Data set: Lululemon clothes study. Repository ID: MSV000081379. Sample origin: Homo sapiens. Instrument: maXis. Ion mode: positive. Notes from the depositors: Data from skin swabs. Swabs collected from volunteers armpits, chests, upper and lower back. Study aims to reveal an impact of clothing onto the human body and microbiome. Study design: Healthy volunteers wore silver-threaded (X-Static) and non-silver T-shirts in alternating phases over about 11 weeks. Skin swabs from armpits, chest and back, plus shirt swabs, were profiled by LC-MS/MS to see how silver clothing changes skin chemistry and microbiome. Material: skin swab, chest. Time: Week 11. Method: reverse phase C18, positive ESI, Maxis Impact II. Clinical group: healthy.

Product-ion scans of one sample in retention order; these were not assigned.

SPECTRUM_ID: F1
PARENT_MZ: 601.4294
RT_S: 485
"Peak m/z","I"
"175.129","17"
"197.115","17"
"206.158","19"
"206.994","22"
"248.230","23"
"249.094","17"
"277.216","19"
"291.247","30"
"305.162","17"
"323.216","28"
"332.228","20"
"337.107","17"
"341.199","18"
"342.263","21"
"365.133","17"
"468.260","29"
"479.453","19"
"497.365","17"
"523.221","17"
"536.935","30"
"566.414","21"
"581.467","17"
"582.500","19"
"583.509","23"
"596.376","20"
"598.433","20"
"599.392","23"
"601.428","100"

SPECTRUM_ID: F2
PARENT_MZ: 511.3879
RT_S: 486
"Peak m/z","I"
"81.032","12"
"101.096","52"
"115.075","24"
"115.111","59"
"117.091","91"
"118.092","22"
"166.090","17"
"173.154","100"
"174.114","12"
"175.134","28"
"176.135","19"
"214.157","20"
"231.195","43"
"233.176","73"
"247.191","18"
"249.205","19"
"255.162","14"
"261.200","21"
"291.216","23"
"307.244","22"
"308.248","18"
"309.225","15"
"349.256","26"
"365.293","20"
"408.305","23"
"482.377","12"
"485.345","17"
"509.604","15"

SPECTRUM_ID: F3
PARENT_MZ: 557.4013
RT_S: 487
"Peak m/z","I"
"174.103","12"
"175.132","29"
"276.166","9"
"286.008","11"
"292.089","11"
"299.294","10"
"323.030","9"
"343.241","15"
"347.181","10"
"347.293","14"
"355.168","10"
"360.336","9"
"405.742","9"
"436.298","10"
"439.361","5"
"459.733","5"
"498.347","10"
"505.275","6"
"518.495","5"
"524.364","22"
"525.360","4"
"532.252","9"
"541.314","13"
"555.397","13"
"555.463","12"
"557.401","100"

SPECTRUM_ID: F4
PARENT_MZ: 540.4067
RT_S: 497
"Peak m/z","I"
"81.030","25"
"101.098","30"
"115.078","11"
"115.112","92"
"116.118","12"
"117.091","100"
"118.097","11"
"135.104","11"
"159.140","13"
"173.155","97"
"174.157","23"
"175.134","32"
"176.135","14"
"214.156","28"
"231.195","74"
"233.175","56"
"234.179","17"
"243.179","10"
"249.209","12"
"251.194","15"
"289.234","21"
"291.219","15"
"347.276","14"
"349.260","14"
"365.305","11"
"407.297","12"
"425.312","12"
"487.331","13"

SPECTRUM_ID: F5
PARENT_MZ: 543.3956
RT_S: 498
"Peak m/z","I"
"81.031","28"
"101.097","12"
"115.076","9"
"115.113","76"
"117.091","60"
"159.140","7"
"173.154","100"
"174.156","18"
"175.134","43"
"185.133","8"
"214.157","19"
"231.196","25"
"232.198","13"
"233.175","29"
"234.179","10"
"249.204","9"
"255.157","7"
"289.241","10"
"291.221","11"
"292.216","9"
"307.252","7"
"331.206","8"
"367.271","9"
"371.244","11"
"407.300","7"
"429.286","9"
"445.316","7"
"485.347","8"

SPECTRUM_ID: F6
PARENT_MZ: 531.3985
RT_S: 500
"Peak m/z","I"
"99.083","12"
"101.096","12"
"108.080","4"
"115.076","15"
"115.112","72"
"115.132","4"
"116.114","10"
"117.091","100"
"118.094","6"
"135.100","6"
"157.123","4"
"159.143","4"
"160.136","4"
"173.154","59"
"174.155","5"
"175.133","96"
"176.139","13"
"231.195","10"
"233.174","59"
"234.178","11"
"271.187","4"
"291.219","18"
"309.230","6"
"349.260","20"
"367.266","11"
"407.302","10"
"483.357","7"
"484.357","7"

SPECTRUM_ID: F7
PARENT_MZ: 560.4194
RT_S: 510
"Peak m/z","I"
"87.043","5"
"99.081","8"
"101.097","10"
"115.076","11"
"115.113","71"
"116.078","5"
"117.091","100"
"118.096","10"
"159.131","5"
"173.154","55"
"174.155","14"
"175.133","62"
"175.159","5"
"176.137","7"
"231.193","14"
"233.176","32"
"234.179","5"
"291.214","12"
"292.216","8"
"349.261","7"
"407.301","6"
"483.349","4"

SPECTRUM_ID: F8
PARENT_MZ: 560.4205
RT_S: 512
"Peak m/z","I"
"99.082","4"
"101.097","7"
"115.075","10"
"115.112","68"
"116.116","7"
"117.092","100"
"118.094","5"
"135.100","5"
"173.154","60"
"174.157","5"
"175.133","54"
"176.137","11"
"231.196","5"
"233.175","32"
"234.179","8"
"291.216","17"
"349.262","8"
"407.298","5"
"465.336","6"

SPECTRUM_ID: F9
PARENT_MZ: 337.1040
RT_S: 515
"Peak m/z","I"
"154.088","24"
"189.989","14"
"241.004","12"
"290.851","16"
"303.293","21"
"308.896","28"
"318.237","17"
"335.146","10"
"335.190","14"
"335.215","12"
"337.103","100"

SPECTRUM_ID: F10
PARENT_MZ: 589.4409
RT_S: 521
"Peak m/z","I"
"99.082","7"
"101.097","8"
"115.076","11"
"115.112","79"
"116.114","8"
"117.092","100"
"118.094","8"
"173.154","81"
"174.157","7"
"175.134","67"
"176.136","9"
"231.195","5"
"233.175","45"
"235.187","4"
"291.216","15"
"349.259","10"
"407.301","4"
"425.309","5"

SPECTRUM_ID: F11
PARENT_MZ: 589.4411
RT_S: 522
"Peak m/z","I"
"99.080","6"
"101.097","7"
"115.075","16"
"115.113","76"
"116.117","7"
"117.092","100"
"118.097","10"
"159.138","8"
"173.154","68"
"174.158","8"
"175.133","81"
"176.135","9"
"231.198","18"
"232.204","4"
"233.176","37"
"234.175","10"
"291.218","16"
"309.230","6"
"349.261","15"
"367.270","5"
"407.305","6"
"425.306","5"
"465.337","6"
"523.385","6"

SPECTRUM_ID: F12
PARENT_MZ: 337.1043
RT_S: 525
"Peak m/z","I"
"152.095","21"
"195.210","25"
"277.869","17"
"289.131","20"
"303.300","17"
"335.182","19"
"337.103","100"
